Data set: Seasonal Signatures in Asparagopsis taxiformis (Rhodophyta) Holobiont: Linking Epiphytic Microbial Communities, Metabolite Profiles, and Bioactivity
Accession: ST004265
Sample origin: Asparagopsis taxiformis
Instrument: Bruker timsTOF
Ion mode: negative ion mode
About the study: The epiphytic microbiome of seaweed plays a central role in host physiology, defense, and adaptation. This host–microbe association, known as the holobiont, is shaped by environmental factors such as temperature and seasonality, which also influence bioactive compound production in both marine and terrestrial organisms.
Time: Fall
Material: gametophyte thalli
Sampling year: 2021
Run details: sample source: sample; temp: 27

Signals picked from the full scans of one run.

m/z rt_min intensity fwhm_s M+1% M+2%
300.8749 11.69 3.4e3 10 - -
100.9679 11.69 2.7e3 18 - -
436.8211 11.69 2.5e3 12 - -
134.8947 11.71 5.1e4 19 - -
276.8750 11.71 2.4e4 17 - -
136.8918 11.71 1.8e4 18 - -
278.8714 11.71 5.8e3 14 - -
277.8748 11.71 5.4e3 16 - -
198.8972 11.73 5.4e3 31 - -
132.9004 11.73 2.9e3 18 - -
137.8919 11.73 2.4e3 16 - -
135.8948 11.75 5.7e3 22 - -
226.8305 11.75 3.9e3 32 - -
196.9024 11.78 4.3e3 75 - -
354.8550 11.80 3.0e3 30 - -
274.8798 11.82 4.1e3 14 - -
138.9105 11.84 3.0e3 63 - -
248.8952 11.87 2.5e3 12 - -
286.8907 11.89 4.3e3 17 - -
352.8614 11.90 6.0e3 22 - -
180.9264 11.90 2.5e3 27 - -
246.8981 11.92 5.3e3 17 - -
118.9517 11.92 5.0e3 19 - -
458.8270 11.94 2.8e3 20 - -
116.9725 11.94 2.3e3 28 - -
392.8554 11.96 3.5e3 27 - -
195.9061 12.05 6.9e3 50 - -
244.8750 12.05 5.1e3 47 - -
194.9060 12.07 3.7e4 63 - -
178.9029 12.07 3.1e3 38 - -
240.8708 12.07 2.2e3 19 - -
176.8954 12.09 4.4e3 61 - -
284.8677 12.09 2.9e3 39 - -
401.8707 12.11 3.0e3 38 - -
310.9351 12.13 2.6e3 55 - -
347.8868 12.15 8.9e3 26 - -
375.8553 12.15 2.7e3 35 - -
272.8835 12.17 4.6e3 79 - -
456.8347 12.17 4.1e3 33 - -
416.8993 12.17 3.5e3 41 - -
628.7713 12.17 2.2e3 37 - -
395.8508 12.17 2.2e3 24 - -
506.8324 12.19 1.0e4 30 - -
612.7970 12.19 1.0e4 28 11 -
718.7615 12.19 4.0e3 25 - -
390.8317 12.19 2.6e3 37 - -
192.9116 12.19 2.2e3 57 - -
334.8966 12.20 3.0e4 40 - -
367.8829 12.20 8.0e3 27 - -
546.8254 12.20 4.9e3 28 - -
375.8697 12.20 2.8e3 34 - -
294.9041 12.22 2.2e4 44 - -
824.7250 12.22 5.2e3 25 - -
579.8121 12.22 3.8e3 23 - -
632.7944 12.22 3.4e3 22 - -
562.8003 12.22 2.4e3 35 - -
400.8683 12.24 3.6e4 34 - -
416.8420 12.24 4.9e3 39 - -
162.9602 12.24 4.4e3 48 - -
665.7801 12.24 2.9e3 21 - -
417.8618 12.24 2.8e3 40 - -
640.7815 12.24 2.7e3 26 - -
930.6895 12.24 2.3e3 27 - -
685.7765 12.24 2.2e3 21 - -
228.9320 12.25 2.2e4 54 - -
440.8606 12.25 1.6e4 34 - -
206.9501 12.25 1.5e4 53 - -
100.9857 12.25 1.1e4 55 - -
559.8152 12.25 2.8e3 22 - -
456.8040 12.25 2.5e3 36 - -
312.9145 12.27 1.3e4 45 - -
376.9070 12.27 3.6e3 47 - -
434.8548 12.27 3.2e3 56 - -
408.8557 12.27 3.1e3 24 - -
384.8763 12.27 3.0e3 36 - -
522.8063 12.29 2.5e3 38 - -
580.8126 12.29 2.3e3 35 - -
188.9395 12.31 3.0e4 58 - -
350.8395 12.31 2.9e3 45 - -
144.9755 12.32 1.2e4 61 - -
350.8700 12.32 4.7e3 54 - -
140.9781 12.32 4.4e3 48 - -
246.9426 12.32 2.5e3 50 - -
270.9427 12.44 2.8e3 60 - -
370.8727 12.53 2.4e3 42 - -
264.9086 12.53 2.2e3 81 - -
141.0169 13.21 5.5e3 118 - -
217.0032 13.33 3.1e3 46 - -
288.8875 13.51 2.2e3 60 - -
328.8804 13.54 4.4e3 53 - -
434.8473 13.56 2.3e3 71 - -
222.9152 13.57 4.4e3 67 - -
394.8512 13.57 4.0e3 58 - -
506.8319 13.65 3.0e3 36 - -
144.9650 13.67 3.8e3 13 - -
299.0446 13.71 3.3e3 14 - -
239.0779 13.73 3.6e4 10 18 8
261.0599 13.73 8.1e3 11 19 -
221.0674 13.73 5.6e3 12 - -
301.0524 13.73 5.3e3 10 - -
